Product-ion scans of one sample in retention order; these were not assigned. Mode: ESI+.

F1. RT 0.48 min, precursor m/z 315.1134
115.0227:300
122.0722:999
123.0770:250
139.0976:248
164.0716:299
210.0703:638
220.0795:399
249.1371:226
251.0990:670
315.1140:272

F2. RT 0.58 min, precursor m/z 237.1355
81.0446:816
110.0717:352
122.0719:842
123.0792:999
124.0860:473
156.0786:154
171.9246:165
188.9258:446
209.1408:534
237.1369:615

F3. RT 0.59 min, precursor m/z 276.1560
72.0815:303
86.0945:48
110.0696:49
114.0916:152
136.9333:165
154.9425:215
159.1145:999
172.9560:155
189.1269:51
190.9671:59

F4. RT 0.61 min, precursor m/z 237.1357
81.0447:810
110.0718:251
122.0719:752
123.0796:999
124.0873:321
156.0790:156
188.9254:438
205.9264:205
209.1405:620
237.1364:394

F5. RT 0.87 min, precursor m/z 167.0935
79.0547:38
84.9587:94
91.0528:40
102.9723:35
103.0539:679
104.0580:80
105.0461:92
107.0503:51
120.0807:999
121.0838:149

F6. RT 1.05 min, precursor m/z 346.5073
84.0811:92
110.0717:999
111.0744:120
129.1008:72
144.0650:166
156.0777:729
167.0940:72
181.1090:75
209.1038:83
227.1159:166

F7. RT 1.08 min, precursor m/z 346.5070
84.0803:95
110.0711:999
111.0733:57
126.0559:67
144.0664:161
156.0778:552
167.0941:100
181.1102:73
227.1149:204
266.1674:67

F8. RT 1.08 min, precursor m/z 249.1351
123.0797:168
149.0950:170
160.0874:294
174.1033:719
178.0987:142
189.1141:360
202.0972:166
219.1255:820
247.1195:341
249.1357:999

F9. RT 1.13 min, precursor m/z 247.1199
123.0767:139
134.0702:146
160.0875:266
170.9118:141
174.1029:999
188.9245:157
189.1142:420
202.0965:537
219.1253:622
247.1202:750

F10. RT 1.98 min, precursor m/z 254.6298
102.0540:125
103.0539:264
120.0809:999
121.0836:97
159.0770:83
170.9118:88
175.1180:94
188.9242:89
201.9241:58
203.9397:61

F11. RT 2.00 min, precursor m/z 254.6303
70.0650:135
84.0440:133
102.0521:167
103.0536:276
120.0810:999
159.0793:127
169.9308:131
170.9150:108
188.9245:223
203.9391:137

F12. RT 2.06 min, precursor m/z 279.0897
110.0710:159
123.0795:339
135.0656:106
163.0606:81
183.0602:152
210.0714:119
220.0771:117
233.0850:92
251.0964:459
279.0915:999

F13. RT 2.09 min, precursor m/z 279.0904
123.0785:408
126.0381:163
135.0679:154
163.0618:147
183.0566:224
188.9246:144
220.0766:242
248.0756:136
251.0953:543
279.0905:999

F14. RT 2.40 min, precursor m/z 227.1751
98.9752:58
114.0909:999
117.9802:52
118.9212:56
118.9423:161
126.9670:66
135.9463:100
136.9526:98
163.9418:127
203.9420:92

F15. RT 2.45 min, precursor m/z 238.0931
135.0289:239
153.0415:180
167.9164:76
169.9366:71
170.9147:107
178.0724:999
179.0560:71
188.9230:77
203.9364:80
205.9302:67

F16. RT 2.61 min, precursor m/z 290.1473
70.0646:56
102.0539:81
103.0539:244
115.0852:52
120.0807:999
121.0838:94
141.0652:65
158.0952:49
159.0777:102
187.1058:51

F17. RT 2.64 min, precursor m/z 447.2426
72.0805:219
102.0546:125
120.0653:120
183.1128:114
185.1644:135
201.1230:999
202.1260:125
219.1337:194
229.1174:708
235.0912:96

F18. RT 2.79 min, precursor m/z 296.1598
70.0652:75
84.0802:180
103.0538:178
120.0800:999
121.0833:103
129.1020:362
130.1042:32
226.1548:45

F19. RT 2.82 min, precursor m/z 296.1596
70.0657:65
84.0444:62
84.0801:244
103.0534:237
120.0804:999
121.0825:100
129.1015:487
130.0495:58
136.0757:108
226.1541:70

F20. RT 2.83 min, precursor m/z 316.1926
70.0644:131
87.0432:999
89.0604:78
129.1028:37
131.0709:165
133.0831:62
157.0865:77
175.0939:56
177.1105:47
229.1535:185

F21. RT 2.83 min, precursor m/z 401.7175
84.0808:324
129.1016:999
169.0977:167
171.1476:241
181.0624:165
186.1224:231
244.0928:203
245.1103:264
262.1372:538
280.1272:255

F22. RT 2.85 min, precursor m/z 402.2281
85.0267:187
87.0439:237
89.0587:585
99.0426:179
111.0429:494
129.0540:441
129.1022:300
133.0860:999
173.0798:353
367.1961:308

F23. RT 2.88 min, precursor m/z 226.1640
59.0502:52
89.0589:627
103.0749:999
104.0782:41
113.9638:40
118.9415:43
133.0847:164
147.1000:39
163.9379:36
209.1368:109

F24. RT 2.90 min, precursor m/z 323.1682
69.0331:217
83.0491:203
85.0270:162
87.0435:999
89.0584:225
99.0430:822
111.0427:472
129.0542:239
155.0708:249
303.1393:218

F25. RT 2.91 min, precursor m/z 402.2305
87.0432:182
89.0588:712
111.0432:403
129.0542:567
133.0852:999
147.0645:293
177.1116:222
195.1211:179
239.1477:885
385.2036:177

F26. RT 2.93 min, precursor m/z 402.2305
83.0483:235
87.0427:330
89.0587:697
99.0431:184
111.0434:620
129.0538:629
133.0853:999
147.0646:193
177.1113:209
239.1481:628

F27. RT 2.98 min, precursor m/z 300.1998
89.0589:999
90.0615:45
133.0850:535
177.1111:119
195.1234:36
239.1478:52
283.1739:107

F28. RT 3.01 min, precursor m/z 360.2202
84.0788:149
87.0434:999
89.0584:142
120.0803:921
129.1014:246
131.0699:140
147.1134:111
201.1218:266
229.1185:118
248.1600:174

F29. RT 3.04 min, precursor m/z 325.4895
84.0797:251
102.0550:163
110.0700:999
120.0802:275
129.0999:238
130.0862:185
201.1227:260
221.1027:412
249.0988:207
267.1082:186

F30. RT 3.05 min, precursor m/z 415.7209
84.0802:165
86.0955:185
104.1061:229
120.0790:195
129.1017:868
148.0615:126
184.0719:999
222.0164:187
226.1531:162
377.0850:122

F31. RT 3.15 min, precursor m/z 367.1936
69.0334:245
83.0484:528
84.0429:196
86.0947:175
87.0429:434
89.0587:273
110.0707:999
111.0428:799
129.1020:217
131.0688:197

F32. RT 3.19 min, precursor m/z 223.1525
89.0590:389
100.9906:389
117.0898:333
119.0001:520
126.0425:372
137.0102:265
145.0159:431
163.0267:999
181.0377:546
207.0532:651

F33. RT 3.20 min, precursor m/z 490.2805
87.0431:430
89.0587:673
99.0426:264
111.0418:360
129.0537:407
129.1019:300
133.0849:999
177.1103:424
327.1960:260
449.1650:451

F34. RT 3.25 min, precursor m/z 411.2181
84.0796:96
87.0420:124
89.0591:135
99.0437:131
111.0433:205
129.1002:185
133.0860:123
155.0672:94
205.0909:123
409.1793:999

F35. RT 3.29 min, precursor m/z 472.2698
89.0585:715
99.0429:715
111.0429:421
129.0535:360
133.0848:999
155.0692:922
177.1108:327
217.1054:435
261.1313:544
455.2443:614

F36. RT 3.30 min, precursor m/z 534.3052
87.0434:354
89.0582:445
99.0427:193
111.0428:359
129.0542:302
133.0845:999
155.0686:217
177.1117:240
477.2227:211
493.1894:487

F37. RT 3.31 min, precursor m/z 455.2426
83.0480:212
87.0428:690
89.0584:999
99.0427:662
111.0428:682
125.0583:312
129.0532:227
133.0845:931
155.0690:647
175.0948:188

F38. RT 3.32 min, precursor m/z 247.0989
100.9899:434
119.0001:339
126.0427:678
139.0494:405
145.0160:542
163.0262:999
181.0368:701
189.0409:359
207.0524:864
225.0857:419

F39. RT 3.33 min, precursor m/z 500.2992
89.0584:721
99.0423:571
129.1005:888
133.0846:786
155.0706:529
387.1977:615
453.1958:553
455.2420:999
479.2375:594
497.2492:944

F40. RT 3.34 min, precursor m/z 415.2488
87.0427:49
89.0585:999
90.0619:57
133.0846:920
134.0880:71
177.1106:226
216.1209:34

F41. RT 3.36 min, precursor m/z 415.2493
87.0434:59
89.0587:999
90.0618:50
133.0849:813
134.0887:52
177.1106:173
202.1063:57

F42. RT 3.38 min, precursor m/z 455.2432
83.0478:93
87.0437:199
89.0584:281
99.0425:79
111.0422:285
133.0841:254
155.0696:141
394.2108:74
452.2141:276
453.2058:999

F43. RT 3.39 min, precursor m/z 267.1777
73.0637:224
89.0583:999
117.0901:780
133.0834:191
161.0631:261
163.0264:281
181.0359:216
189.0418:198
207.0535:335
251.0783:244

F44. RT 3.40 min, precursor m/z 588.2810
70.0640:688
86.0960:330
141.1003:999
169.0960:982
183.1475:689
521.2500:767
552.7618:576
553.2668:300
579.2804:364
588.2817:389

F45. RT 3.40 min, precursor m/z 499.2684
87.0429:399
89.0586:826
99.0428:561
111.0429:463
125.0586:265
129.0534:230
133.0846:999
155.0692:788
177.1105:272
261.1312:244

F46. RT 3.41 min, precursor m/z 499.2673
87.0427:461
89.0584:843
99.0427:467
111.0425:493
125.0581:260
129.0529:192
133.0843:999
155.0687:619
173.0790:149
177.1102:209

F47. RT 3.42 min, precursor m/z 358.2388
59.0494:36
89.0582:659
103.0738:999
104.0772:67
133.0844:566
147.1002:302
177.1105:146
341.2131:84

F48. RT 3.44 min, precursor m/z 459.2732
87.0427:71
89.0584:999
90.0617:47
131.0683:33
133.0844:989
134.0874:89
177.1102:274
178.1137:33

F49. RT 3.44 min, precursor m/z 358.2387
59.0515:52
89.0579:679
103.0740:999
133.0837:460
147.1000:276
177.1113:220
225.0788:42
247.1001:55
297.1813:49
341.2115:64

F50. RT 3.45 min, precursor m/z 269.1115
126.0419:926
139.0502:710
145.0160:520
163.0257:884
181.0353:606
207.0513:999
225.0867:810
233.0670:468
247.0993:433
251.0786:558

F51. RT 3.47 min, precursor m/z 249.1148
139.0505:336
145.0157:421
161.0634:662
163.0268:701
181.0369:515
189.0429:385
207.0522:999
227.1020:404
233.0673:521
249.1153:389

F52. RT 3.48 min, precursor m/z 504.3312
89.0589:750
116.0715:95
129.1019:183
133.0847:999
177.1111:429
240.1330:163
369.1905:96
387.1967:114
459.2749:422
504.3342:287

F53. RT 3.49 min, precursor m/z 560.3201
89.0586:559
99.0429:345
111.0428:302
129.0533:229
133.0847:999
155.0690:656
177.1107:420
217.1048:339
261.1310:545
543.2940:586

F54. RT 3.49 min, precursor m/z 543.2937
87.0429:231
89.0586:688
99.0427:425
111.0429:378
125.0585:200
133.0845:999
155.0689:706
177.1108:334
261.1310:279
305.1562:197

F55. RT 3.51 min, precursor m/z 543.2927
87.0428:349
89.0584:754
99.0426:363
111.0426:386
125.0581:209
129.0530:146
133.0844:999
155.0688:556
173.0791:150
177.1103:248

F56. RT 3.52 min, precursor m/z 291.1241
139.0506:578
161.0631:517
163.0265:533
181.0368:344
207.0516:729
247.0983:376
251.0770:509
269.1115:765
277.0916:349
291.1243:999

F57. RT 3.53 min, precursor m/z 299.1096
116.9612:261
178.9970:909
205.0127:999
207.0145:407
219.0285:311
222.0163:707
223.0229:247
248.0326:368
249.0391:952
293.0645:583

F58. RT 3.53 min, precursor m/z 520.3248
87.0428:46
89.0584:640
90.0619:34
133.0843:999
134.0881:81
177.1104:394
178.1138:39
221.1360:70
503.2992:186
504.3029:46

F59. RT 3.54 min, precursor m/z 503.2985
87.0428:68
89.0584:826
90.0618:46
131.0682:35
133.0844:999
134.0876:86
177.1103:304
178.1142:36
221.1363:36

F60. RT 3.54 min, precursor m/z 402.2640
89.0583:728
90.0628:39
103.0738:999
104.0765:90
133.0842:723
134.0880:67
147.1000:350
177.1106:219
341.2145:40
385.2375:92

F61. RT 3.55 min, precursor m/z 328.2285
73.0641:351
89.0586:980
117.0896:999
133.0846:525
161.1122:63
177.1109:178
202.1054:59
205.0098:49
249.0413:55
311.2032:77

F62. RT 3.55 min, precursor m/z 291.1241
126.0422:520
139.0509:779
161.0634:742
163.0259:715
207.0518:834
233.0663:462
247.0996:631
251.0764:656
269.1105:877
291.1248:999

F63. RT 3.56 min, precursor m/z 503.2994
87.0427:82
89.0584:968
90.0619:48
107.0691:31
131.0689:36
133.0846:999
134.0878:81
177.1104:290

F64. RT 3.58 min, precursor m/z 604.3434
87.0427:185
89.0582:566
99.0425:248
111.0424:250
133.0841:999
155.0684:499
177.1099:362
261.1297:260
305.1552:232
587.3172:523

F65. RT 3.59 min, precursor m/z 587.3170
87.0426:225
89.0582:573
99.0424:268
111.0423:277
125.0578:169
133.0841:999
155.0684:546
177.1101:324
261.1297:151
305.1553:154

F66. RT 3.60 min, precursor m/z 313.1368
139.0503:246
161.0633:465
163.0260:237
207.0512:374
233.0671:207
251.0768:333
269.1112:213
277.0917:255
291.1247:496
313.1367:999

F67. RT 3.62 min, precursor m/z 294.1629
87.0422:674
89.0577:922
99.0421:858
111.0421:999
163.0258:550
207.0502:706
233.0663:596
251.0760:803
271.1271:571
277.0913:452

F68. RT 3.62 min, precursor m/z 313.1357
139.0499:296
161.0629:545
163.0255:307
207.0512:446
233.0657:291
251.0764:426
269.1109:236
277.0920:273
291.1234:514
313.1367:999

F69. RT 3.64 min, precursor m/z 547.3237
87.0429:68
89.0584:774
90.0619:40
131.0686:44
133.0843:999
134.0878:85
175.0946:35
177.1103:318
178.1138:31
221.1359:42

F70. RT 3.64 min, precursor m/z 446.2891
87.0433:59
89.0582:688
103.0737:999
104.0771:68
133.0843:877
134.0875:104
147.1002:493
177.1104:298
191.1259:66
429.2626:186

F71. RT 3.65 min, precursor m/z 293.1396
161.0632:360
163.0263:368
181.0360:263
189.0414:252
207.0513:637
233.0668:452
251.0770:723
271.1273:483
277.0924:454
293.1399:999

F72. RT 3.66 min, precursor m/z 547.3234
87.0428:76
89.0583:841
90.0617:46
131.0684:45
133.0843:999
134.0878:76
175.0947:36
177.1103:302
221.1359:42

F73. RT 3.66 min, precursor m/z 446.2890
87.0438:137
89.0583:804
103.0737:999
111.0423:66
133.0845:943
134.0884:74
147.1001:449
177.1101:334
221.1339:60
429.2656:131

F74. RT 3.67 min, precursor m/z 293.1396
161.0630:606
163.0255:449
181.0365:328
196.0824:292
207.0514:819
233.0657:426
251.0761:807
271.1272:393
277.0935:696
293.1401:999

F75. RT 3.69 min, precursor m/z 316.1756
69.0322:287
83.0478:401
87.0425:828
89.0580:999
99.0421:907
111.0420:711
122.0637:225
129.0526:238
133.0840:388
155.0679:331

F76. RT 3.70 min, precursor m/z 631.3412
87.0424:281
89.0581:699
99.0423:253
111.0421:261
125.0577:139
133.0839:999
155.0681:430
173.0784:133
177.1096:318
315.1520:152

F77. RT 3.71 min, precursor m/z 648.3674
87.0425:192
89.0580:538
99.0423:186
111.0421:194
133.0839:999
155.0682:414
177.1096:373
335.1493:149
631.3411:485
632.3447:161

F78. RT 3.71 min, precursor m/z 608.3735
87.0425:52
89.0581:524
131.0681:51
133.0838:999
134.0873:78
177.1095:419
221.1351:85
591.3473:225
592.3502:70
608.3731:84

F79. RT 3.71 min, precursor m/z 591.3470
87.0424:73
89.0580:654
90.0615:33
131.0683:51
133.0838:999
134.0872:80
175.0938:47
177.1097:360
178.1129:35
221.1352:54

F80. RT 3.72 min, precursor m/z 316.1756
89.0578:297
161.0632:466
163.0253:530
181.0354:342
189.0408:424
207.0515:879
233.0662:699
251.0768:999
277.0919:755
293.1388:681

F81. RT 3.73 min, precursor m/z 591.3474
87.0425:79
89.0581:742
90.0616:37
131.0683:51
133.0839:999
134.0873:85
175.0940:44
177.1097:334
178.1129:30
221.1351:51

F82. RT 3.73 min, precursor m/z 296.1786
58.0410:95
73.0269:615
80.0535:186
87.0420:86
89.0579:999
90.0615:64
102.0660:145
124.0791:72
133.0834:483
177.1098:108

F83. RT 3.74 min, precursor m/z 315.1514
161.0630:278
163.0257:345
181.0351:219
189.0408:212
207.0509:509
233.0661:420
251.0762:702
277.0916:442
293.1389:393
315.1521:999

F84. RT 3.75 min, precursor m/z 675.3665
87.0424:196
89.0580:556
99.0422:199
111.0421:195
125.0576:118
133.0838:999
155.0680:406
173.0783:127
177.1095:351
675.3658:134

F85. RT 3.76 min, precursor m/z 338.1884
69.0323:245
83.0474:348
87.0424:702
89.0581:999
99.0422:799
111.0422:641
122.0632:281
129.0523:235
133.0836:518
155.0681:400

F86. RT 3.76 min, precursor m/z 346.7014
69.0324:248
83.0478:245
87.0426:699
89.0579:999
99.0422:785
111.0421:520
122.0628:303
129.0524:249
133.0838:620
155.0682:459

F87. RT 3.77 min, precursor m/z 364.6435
178.9961:342
192.0054:329
205.0120:618
222.0159:840
248.0309:803
249.0376:999
263.0529:359
292.0567:453
293.0634:572
337.0884:384

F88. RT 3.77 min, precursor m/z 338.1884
69.0326:268
83.0475:322
87.0426:756
89.0580:999
99.0422:869
111.0423:603
122.0632:267
129.0527:223
133.0840:505
155.0682:343

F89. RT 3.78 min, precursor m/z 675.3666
87.0425:223
89.0581:610
99.0423:200
111.0422:207
133.0839:999
155.0680:386
173.0786:125
177.1098:351
337.1646:149
675.3661:123

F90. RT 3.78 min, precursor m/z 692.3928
87.0425:165
89.0580:512
99.0423:154
111.0422:178
133.0838:999
155.0680:365
177.1096:416
675.3670:529
676.3700:191
692.3926:195

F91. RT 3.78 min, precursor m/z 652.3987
89.0581:506
131.0681:60
133.0838:999
134.0872:81
175.0940:58
177.1096:436
221.1350:94
635.3729:242
636.3763:87
652.3988:136

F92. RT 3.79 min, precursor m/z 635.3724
87.0425:78
89.0581:631
131.0683:53
133.0839:999
134.0874:79
175.0939:54
177.1097:372
178.1132:39
221.1350:63
635.3727:36

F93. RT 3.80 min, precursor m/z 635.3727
87.0425:82
89.0580:680
90.0616:35
131.0680:58
133.0839:999
134.0874:78
175.0939:49
177.1097:348
178.1132:35
221.1350:54

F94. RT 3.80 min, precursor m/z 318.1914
58.0417:62
73.0271:430
80.0532:125
87.0424:102
89.0582:999
90.0620:41
102.0662:162
124.0788:82
133.0839:542
177.1093:112

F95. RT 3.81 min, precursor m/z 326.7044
58.0420:46
73.0268:235
80.0534:70
87.0420:102
89.0579:999
90.0628:32
102.0657:150
124.0792:68
133.0835:514
177.1098:129

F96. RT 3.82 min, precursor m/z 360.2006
69.0322:263
83.0475:298
87.0423:646
89.0580:999
99.0421:739
111.0419:537
122.0632:260
129.0524:215
133.0835:510
155.0680:368

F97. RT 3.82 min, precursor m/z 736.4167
87.0424:154
89.0579:467
99.0421:141
111.0419:146
133.0836:999
155.0678:341
177.1093:430
719.3907:482
720.3943:197
736.4167:270

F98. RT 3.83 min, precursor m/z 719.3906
87.0424:182
89.0579:535
99.0422:166
111.0420:168
131.0680:105
133.0836:999
155.0679:372
173.0781:119
177.1094:373
719.3910:143

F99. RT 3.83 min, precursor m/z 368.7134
69.0322:206
83.0475:205
87.0424:599
89.0579:999
99.0418:585
111.0420:457
122.0631:284
129.0528:192
133.0836:688
155.0677:381

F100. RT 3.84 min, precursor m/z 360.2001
69.0320:231
83.0474:266
87.0421:586
89.0580:999
99.0420:656
111.0418:499
122.0629:237
129.0518:222
133.0834:522
155.0675:327

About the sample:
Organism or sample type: Leptospira
Acquired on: maXis
Study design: Leptospira were grown in two media, EMJH and a minimal medium (MM), and extracted at different culture volumes to optimize extraction. Metabolite profiles are compared across media and volumes, with blank injections as controls.
Extract: 2.5 mL culture volume extracted
Medium: EMJH
Method: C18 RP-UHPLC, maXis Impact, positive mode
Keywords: seed grants, leptospira
